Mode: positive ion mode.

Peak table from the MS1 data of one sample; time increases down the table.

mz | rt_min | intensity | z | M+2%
553.546 | 16.46 | 1.9e1 | - | -
480.445 | 16.46 | 8.7e0 | - | -
746.582 | 16.46 | 6.1e0 | - | -
580.572 | 16.46 | 4.2e1 | - | -
638.224 | 16.46 | 3.8e1 | - | -
510.496 | 16.46 | 2.4e1 | - | -
660.646 | 16.46 | 2.2e1 | - | -
533.373 | 16.46 | 5.1e0 | - | -
273.168 | 16.47 | 3.2e1 | - | -
577.537 | 16.47 | 1.9e1 | - | -
616.127 | 16.47 | 1.2e1 | - | -
694.723 | 16.47 | 1.0e1 | - | -
498.495 | 16.47 | 1.0e1 | - | -
813.524 | 16.48 | 4.4e1 | 1 | -
526.532 | 16.48 | 2.7e1 | - | -
173.077 | 16.48 | 1.3e1 | - | -
486.503 | 16.48 | 9.1e0 | - | -
737.678 | 16.48 | 6.1e0 | - | -
625.190 | 16.49 | 4.0e1 | - | -
581.587 | 16.49 | 2.7e1 | - | -
182.195 | 16.49 | 2.2e1 | - | -
536.508 | 16.49 | 2.0e1 | - | -
645.591 | 16.49 | 1.9e1 | - | -
648.636 | 16.50 | 3.5e1 | - | -
102.078 | 16.50 | 2.0e1 | - | -
546.505 | 16.50 | 1.6e1 | - | -
570.434 | 16.50 | 1.3e1 | - | -
663.450 | 16.50 | 9.4e0 | - | -
541.558 | 16.50 | 9.1e0 | - | -
606.592 | 16.51 | 4.2e1 | - | -
582.584 | 16.51 | 3.6e1 | - | -
627.193 | 16.51 | 1.8e1 | - | -
520.484 | 16.51 | 1.7e1 | - | -
561.500 | 16.51 | 1.7e1 | - | -
157.084 | 16.51 | 1.4e1 | - | -
604.591 | 16.52 | 3.5e1 | - | -
626.207 | 16.52 | 3.0e1 | - | -
500.524 | 16.52 | 9.1e0 | - | -
530.463 | 16.52 | 8.1e0 | - | -
503.430 | 16.52 | 7.1e0 | - | -
324.329 | 16.52 | 4.0e1 | - | -
548.519 | 16.52 | 2.5e1 | - | -
622.623 | 16.53 | 3.6e1 | - | -
604.577 | 16.53 | 3.1e1 | - | -
406.331 | 16.53 | 2.9e1 | - | -
103.960 | 16.53 | 2.6e1 | - | -
533.475 | 16.53 | 1.7e1 | - | -
684.641 | 16.53 | 1.3e1 | - | -
716.679 | 16.53 | 1.3e1 | - | -
660.618 | 16.54 | 2.4e1 | - | -
184.989 | 16.54 | 2.3e1 | - | -
535.510 | 16.54 | 1.7e1 | - | -
670.608 | 16.54 | 1.5e1 | - | -
273.171 | 16.55 | 3.9e1 | - | -
593.566 | 16.55 | 2.5e1 | - | -
614.193 | 16.55 | 2.3e1 | - | -
570.466 | 16.55 | 2.1e1 | - | -
136.024 | 16.55 | 1.4e1 | - | -
528.447 | 16.55 | 6.7e0 | - | -
594.596 | 16.56 | 4.1e1 | - | -
550.535 | 16.56 | 3.5e1 | - | -
634.625 | 16.56 | 3.3e1 | - | -
664.655 | 16.56 | 2.6e1 | - | -
605.586 | 16.56 | 2.4e1 | - | -
574.520 | 16.56 | 2.2e1 | - | -
641.573 | 16.56 | 1.4e1 | - | -
129.991 | 16.56 | 1.4e1 | - | -
250.177 | 16.56 | 1.0e1 | - | -
146.981 | 16.57 | 3.7e1 | - | -
663.658 | 16.57 | 1.4e1 | - | -
147.930 | 16.57 | 1.1e1 | - | -
158.963 | 16.57 | 8.1e0 | - | -
102.132 | 16.57 | 3.7e1 | - | -
636.634 | 16.57 | 3.3e1 | - | -
600.546 | 16.57 | 2.1e1 | - | -
688.662 | 16.57 | 1.9e1 | - | -
629.588 | 16.57 | 1.6e1 | - | -
565.537 | 16.57 | 1.5e1 | - | -
223.995 | 16.57 | 1.1e1 | - | -
142.104 | 16.57 | 1.1e1 | - | -
414.289 | 16.57 | 9.1e0 | - | -
605.564 | 16.58 | 2.9e1 | - | -
562.534 | 16.58 | 2.7e1 | - | -
399.310 | 16.58 | 2.0e1 | - | -
171.153 | 16.58 | 1.1e1 | - | -
618.586 | 16.59 | 3.1e1 | - | -
720.739 | 16.59 | 9.1e0 | - | -
141.995 | 16.59 | 6.1e0 | - | -
620.600 | 16.60 | 4.2e1 | - | -
632.608 | 16.60 | 3.0e1 | - | -
548.501 | 16.60 | 1.8e1 | - | -
545.470 | 16.60 | 1.4e1 | - | -
514.518 | 16.60 | 1.3e1 | - | -
557.483 | 16.60 | 1.1e1 | - | -
182.196 | 16.61 | 2.4e1 | - | -
141.964 | 16.61 | 2.2e1 | - | -
567.544 | 16.61 | 1.8e1 | - | -
532.482 | 16.61 | 1.4e1 | - | -
173.080 | 16.61 | 8.1e0 | - | -
183.194 | 16.61 | 6.1e0 | - | -
568.580 | 16.62 | 3.1e1 | - | -
692.661 | 16.62 | 1.8e1 | - | -
136.026 | 16.62 | 1.2e1 | - | -
547.465 | 16.62 | 1.2e1 | - | -
585.536 | 16.62 | 1.2e1 | - | -
618.595 | 16.63 | 2.8e1 | - | -
603.564 | 16.63 | 1.9e1 | - | -
584.586 | 16.63 | 1.6e1 | - | -
537.513 | 16.63 | 1.5e1 | - | -
226.955 | 16.63 | 1.3e1 | - | -
485.400 | 16.63 | 1.2e1 | - | -
595.585 | 16.63 | 2.4e1 | - | -
617.571 | 16.63 | 2.0e1 | - | -
534.510 | 16.63 | 1.8e1 | - | -
615.545 | 16.63 | 1.6e1 | - | -
611.633 | 16.63 | 7.1e0 | - | -
524.520 | 16.64 | 3.2e1 | - | -
595.596 | 16.64 | 2.4e1 | - | -
630.596 | 16.64 | 2.2e1 | - | -
658.632 | 16.64 | 1.5e1 | - | -
167.039 | 16.65 | 3.9e1 | - | -
622.616 | 16.65 | 3.4e1 | - | -
648.640 | 16.65 | 2.6e1 | - | -
632.616 | 16.65 | 2.5e1 | - | -
548.514 | 16.65 | 2.5e1 | - | -
105.954 | 16.65 | 1.2e1 | - | -
112.086 | 16.65 | 1.0e1 | - | -
536.516 | 16.66 | 2.9e1 | - | -
537.500 | 16.66 | 1.3e1 | - | -
570.589 | 16.66 | 1.3e1 | - | -
167.034 | 16.67 | 3.5e1 | - | -
588.562 | 16.67 | 2.3e1 | - | -
525.518 | 16.67 | 1.6e1 | - | -
102.128 | 16.68 | 4.2e1 | - | -
587.526 | 16.68 | 1.3e1 | - | -
565.549 | 16.68 | 2.6e1 | - | -
784.585 | 16.68 | 2.5e1 | - | -
229.141 | 16.68 | 1.6e1 | - | -
141.960 | 16.68 | 1.4e1 | - | -
544.486 | 16.68 | 1.2e1 | - | -
416.377 | 16.68 | 1.1e1 | - | -
648.632 | 16.69 | 3.4e1 | - | -
692.678 | 16.69 | 1.9e1 | - | -
136.018 | 16.69 | 1.4e1 | - | -
355.279 | 16.69 | 1.2e1 | - | -
129.987 | 16.69 | 1.2e1 | - | -
634.637 | 16.70 | 3.0e1 | - | -
582.599 | 16.71 | 3.4e1 | - | -
674.651 | 16.71 | 2.4e1 | - | -
510.517 | 16.71 | 1.7e1 | - | -
647.614 | 16.71 | 1.6e1 | - | -
638.566 | 16.71 | 1.5e1 | - | -
544.486 | 16.71 | 1.2e1 | - | -
596.611 | 16.72 | 3.4e1 | - | -
602.566 | 16.72 | 2.2e1 | - | -
546.485 | 16.72 | 1.8e1 | - | -
593.574 | 16.73 | 2.8e1 | - | -
650.641 | 16.73 | 2.4e1 | - | -
658.632 | 16.73 | 2.1e1 | - | -
669.598 | 16.73 | 1.0e1 | - | -
744.726 | 16.73 | 7.8e0 | - | -
467.420 | 16.73 | 7.4e0 | - | -
564.555 | 16.74 | 2.7e1 | - | -
609.604 | 16.74 | 2.5e1 | - | -
549.512 | 16.74 | 2.0e1 | - | -
523.497 | 16.74 | 1.5e1 | - | -
705.605 | 16.74 | 1.2e1 | - | -
265.970 | 16.74 | 9.1e0 | - | -
158.969 | 16.74 | 9.1e0 | - | -
616.578 | 16.75 | 3.1e1 | - | -
590.570 | 16.75 | 3.1e1 | - | -
576.541 | 16.75 | 2.5e1 | - | -
217.102 | 16.75 | 2.4e1 | - | -
638.654 | 16.75 | 2.3e1 | - | -
651.639 | 16.75 | 1.9e1 | - | -
184.987 | 16.75 | 1.6e1 | - | -
504.430 | 16.75 | 1.0e1 | - | -
566.556 | 16.76 | 3.9e1 | - | -
606.586 | 16.76 | 3.8e1 | - | -
580.576 | 16.76 | 3.4e1 | - | -
632.605 | 16.76 | 3.1e1 | - | -
538.538 | 16.76 | 2.7e1 | - | -
551.530 | 16.76 | 2.6e1 | - | -
627.546 | 16.76 | 1.7e1 | - | -
654.593 | 16.76 | 1.1e1 | - | -
112.085 | 16.76 | 1.0e1 | - | -
550.522 | 16.77 | 2.7e1 | - | -
553.542 | 16.77 | 1.9e1 | - | -
649.614 | 16.77 | 1.6e1 | - | -
664.485 | 16.77 | 1.3e1 | - | -
662.646 | 16.78 | 2.7e1 | - | -
630.581 | 16.78 | 2.4e1 | - | -
136.021 | 16.78 | 1.4e1 | - | -
639.564 | 16.78 | 1.1e1 | - | -
124.089 | 16.78 | 9.1e0 | - | -
732.747 | 16.78 | 8.1e0 | - | -
631.582 | 16.79 | 2.1e1 | - | -
586.530 | 16.79 | 1.6e1 | - | -
610.619 | 16.79 | 2.6e1 | - | -
510.507 | 16.79 | 1.9e1 | - | -
173.080 | 16.79 | 1.2e1 | - | -
636.645 | 16.80 | 3.9e1 | - | -
182.191 | 16.80 | 3.8e1 | - | -
618.579 | 16.80 | 3.1e1 | - | -
568.573 | 16.80 | 2.9e1 | - | -
664.672 | 16.80 | 2.6e1 | - | -
399.314 | 16.80 | 2.5e1 | - | -
643.582 | 16.80 | 1.7e1 | - | -
550.183 | 16.81 | 4.1e1 | - | -
273.169 | 16.81 | 3.3e1 | - | -
662.665 | 16.81 | 2.9e1 | - | -
105.958 | 16.81 | 1.5e1 | - | -
721.570 | 16.81 | 1.2e1 | - | -
527.529 | 16.81 | 7.1e0 | - | -
261.157 | 16.81 | 5.1e0 | - | -
142.107 | 16.81 | 4.1e0 | - | -
620.611 | 16.82 | 3.9e1 | - | -
623.618 | 16.82 | 1.8e1 | - | -
721.586 | 16.82 | 1.5e1 | - | -
158.963 | 16.82 | 1.1e1 | - | -
157.084 | 16.82 | 1.0e1 | - | -
677.665 | 16.82 | 1.0e1 | - | -
580.583 | 16.83 | 3.3e1 | - | -
554.567 | 16.83 | 3.2e1 | - | -
103.959 | 16.83 | 2.3e1 | - | -
524.522 | 16.83 | 2.0e1 | - | -
112.016 | 16.83 | 1.3e1 | - | -
606.595 | 16.84 | 3.7e1 | - | -
582.595 | 16.84 | 3.1e1 | - | -
701.661 | 16.84 | 1.1e1 | - | -
354.306 | 16.84 | 9.1e0 | - | -
338.343 | 16.85 | 4.4e1 | - | -
578.567 | 16.85 | 3.1e1 | - | -
644.606 | 16.85 | 2.5e1 | - | -
534.507 | 16.85 | 1.7e1 | - | -
556.475 | 16.85 | 7.1e0 | - | -
566.560 | 16.86 | 3.6e1 | - | -
622.613 | 16.86 | 3.1e1 | - | -
670.613 | 16.86 | 1.6e1 | - | -
436.346 | 16.86 | 1.5e1 | - | -
663.461 | 16.86 | 1.5e1 | - | -
720.710 | 16.86 | 9.1e0 | - | -
568.580 | 16.87 | 3.1e1 | 1 | -
607.590 | 16.87 | 2.7e1 | - | -
593.457 | 16.87 | 2.5e1 | - | -
676.679 | 16.87 | 2.3e1 | - | -
686.633 | 16.87 | 1.8e1 | - | -
606.585 | 16.88 | 4.1e1 | - | -
590.560 | 16.88 | 3.6e1 | - | -
588.535 | 16.88 | 2.3e1 | - | -
250.182 | 16.88 | 1.5e1 | - | -
576.547 | 16.89 | 2.7e1 | - | -
526.527 | 16.89 | 2.5e1 | - | -
484.485 | 16.89 | 1.5e1 | - | -
505.460 | 16.89 | 9.1e0 | - | -
634.618 | 16.90 | 4.1e1 | - | -
620.601 | 16.90 | 3.8e1 | - | -
601.543 | 16.90 | 2.2e1 | - | -
443.343 | 16.90 | 2.1e1 | - | -
688.664 | 16.90 | 2.0e1 | - | -
517.454 | 16.90 | 1.1e1 | - | -
652.669 | 16.90 | 2.3e1 | - | -
592.583 | 16.91 | 3.9e1 | - | -
648.635 | 16.91 | 2.8e1 | - | -
540.549 | 16.91 | 2.8e1 | - | -
700.684 | 16.91 | 1.1e1 | - | -
507.466 | 16.91 | 1.0e1 | - | -
640.649 | 16.91 | 1.0e1 | - | -
622.628 | 16.92 | 3.8e1 | - | -
646.628 | 16.92 | 3.0e1 | - | -
609.607 | 16.92 | 2.4e1 | - | -
536.532 | 16.92 | 1.9e1 | - | -
399.298 | 16.92 | 1.8e1 | - | -
482.460 | 16.93 | 1.1e1 | - | -
689.549 | 16.93 | 7.1e0 | - | -
596.585 | 16.94 | 3.6e1 | - | -
595.584 | 16.94 | 2.5e1 | - | -
593.588 | 16.94 | 2.1e1 | - | -
601.527 | 16.94 | 1.6e1 | - | -
526.537 | 16.94 | 1.3e1 | - | -
582.598 | 16.95 | 3.3e1 | - | -
577.540 | 16.95 | 2.9e1 | - | -
523.484 | 16.95 | 2.0e1 | - | -
136.022 | 16.95 | 1.3e1 | - | -
748.777 | 16.95 | 8.1e0 | - | -
563.534 | 16.96 | 1.8e1 | - | -
952.603 | 16.96 | 4.4e1 | - | -
399.310 | 16.96 | 2.9e1 | - | -
580.573 | 16.97 | 3.0e1 | - | -
637.636 | 16.97 | 1.5e1 | - | -
599.523 | 16.98 | 2.0e1 | - | -
170.099 | 16.98 | 1.2e1 | - | -
590.559 | 16.99 | 3.1e1 | - | -
312.186 | 16.99 | 1.5e1 | - | -
466.414 | 16.99 | 1.0e1 | - | -
193.162 | 17.00 | 4.0e1 | - | -
303.309 | 17.00 | 3.8e1 | - | -
175.145 | 17.00 | 3.1e1 | - | -
633.624 | 17.00 | 2.2e1 | - | -
1127.474 | 17.00 | 2.0e1 | - | -
198.184 | 17.00 | 1.8e1 | - | -
173.130 | 17.00 | 1.5e1 | - | -
1275.908 | 17.00 | 1.5e1 | - | -
284.187 | 17.01 | 4.2e1 | - | -
374.311 | 17.01 | 3.6e1 | - | -
392.299 | 17.01 | 2.4e1 | - | -
968.615 | 17.01 | 2.3e1 | - | -
384.360 | 17.01 | 1.8e1 | - | -
393.310 | 17.01 | 1.8e1 | - | -
614.488 | 17.01 | 4.3e1 | - | -
604.573 | 17.01 | 3.1e1 | - | -
1066.559 | 17.01 | 1.6e1 | - | -
589.551 | 17.02 | 1.7e1 | - | -
1025.614 | 17.02 | 1.0e1 | - | -
391.293 | 17.03 | 4.2e1 | - | -
975.558 | 17.03 | 3.2e1 | 1 | -
487.366 | 17.03 | 2.5e1 | - | -
998.645 | 17.03 | 1.5e1 | - | -
1027.565 | 17.04 | 4.1e1 | - | -
606.585 | 17.04 | 3.9e1 | - | -
646.626 | 17.04 | 3.4e1 | - | -
601.529 | 17.04 | 2.5e1 | - | -
573.507 | 17.04 | 1.8e1 | - | -
519.469 | 17.04 | 1.1e1 | - | -
649.639 | 17.05 | 2.9e1 | - | -
537.508 | 17.05 | 2.1e1 | - | -
635.638 | 17.05 | 1.7e1 | - | -
907.480 | 17.05 | 1.5e1 | - | -
701.680 | 17.05 | 1.0e1 | - | -
915.461 | 17.06 | 4.1e1 | 1 | -
562.530 | 17.06 | 3.5e1 | - | -
630.593 | 17.06 | 3.1e1 | - | -
510.495 | 17.06 | 2.5e1 | - | -
854.470 | 17.07 | 3.6e1 | - | -
624.639 | 17.07 | 3.4e1 | - | -
631.598 | 17.07 | 2.3e1 | - | -
848.509 | 17.07 | 2.2e1 | - | -
927.503 | 17.07 | 1.3e1 | - | -
664.671 | 17.07 | 3.5e1 | - | -
629.568 | 17.07 | 2.3e1 | - | -
393.297 | 17.07 | 2.1e1 | - | -
102.089 | 17.07 | 2.1e1 | - | -
627.540 | 17.07 | 1.7e1 | - | -
849.497 | 17.07 | 1.3e1 | - | -
634.613 | 17.08 | 4.0e1 | - | -
548.520 | 17.08 | 3.3e1 | - | -
540.542 | 17.08 | 3.1e1 | - | -
854.445 | 17.08 | 3.0e1 | - | -
887.457 | 17.08 | 2.2e1 | - | -
215.124 | 17.08 | 1.7e1 | - | -
716.698 | 17.08 | 1.6e1 | - | -
597.641 | 17.08 | 1.3e1 | - | -
182.195 | 17.09 | 3.8e1 | - | -
591.564 | 17.09 | 3.2e1 | - | -
928.568 | 17.09 | 3.2e1 | - | -
368.397 | 17.09 | 2.8e1 | - | -
690.659 | 17.09 | 2.8e1 | - | -
111.021 | 17.09 | 1.3e1 | - | -
147.932 | 17.09 | 1.3e1 | - | -
646.618 | 17.10 | 3.6e1 | - | -
563.535 | 17.10 | 2.7e1 | - | -
129.989 | 17.10 | 1.9e1 | - | -
553.540 | 17.10 | 1.7e1 | - | -
604.564 | 17.11 | 4.4e1 | - | -
566.557 | 17.11 | 4.3e1 | - | -
443.330 | 17.11 | 4.1e1 | - | -
522.498 | 17.11 | 3.2e1 | - | -
588.544 | 17.11 | 3.2e1 | - | -
535.506 | 17.11 | 1.9e1 | - | -
660.633 | 17.12 | 3.4e1 | 1 | -
419.313 | 17.12 | 2.9e1 | - | -
615.566 | 17.12 | 2.8e1 | - | -
217.106 | 17.12 | 2.5e1 | - | -
684.643 | 17.12 | 2.3e1 | - | -
586.528 | 17.12 | 2.0e1 | - | -
561.528 | 17.12 | 1.9e1 | - | -
494.473 | 17.12 | 1.9e1 | - | -
730.711 | 17.12 | 1.3e1 | - | -
602.574 | 17.12 | 3.1e1 | - | -
158.970 | 17.12 | 1.9e1 | - | -
676.669 | 17.13 | 4.1e1 | - | -
564.540 | 17.13 | 3.9e1 | - | -
603.549 | 17.13 | 3.9e1 | - | -
766.558 | 17.13 | 3.4e1 | - | -
747.532 | 17.14 | 4.3e1 | 1 | -
576.549 | 17.14 | 4.2e1 | - | -
607.596 | 17.14 | 3.7e1 | - | -
136.028 | 17.14 | 1.2e1 | - | -
749.501 | 17.14 | 1.1e1 | - | -
549.508 | 17.15 | 2.7e1 | - | -
731.488 | 17.15 | 1.9e1 | - | -
569.590 | 17.15 | 1.8e1 | - | -
528.557 | 17.15 | 1.3e1 | - | -
498.467 | 17.15 | 1.2e1 | - | -
506.464 | 17.15 | 1.1e1 | - | -
894.498 | 17.16 | 1.8e1 | - | -
888.499 | 17.17 | 1.8e1 | - | -
686.652 | 17.17 | 1.7e1 | - | -
215.129 | 17.17 | 1.5e1 | - | -
568.584 | 17.18 | 3.5e1 | - | -
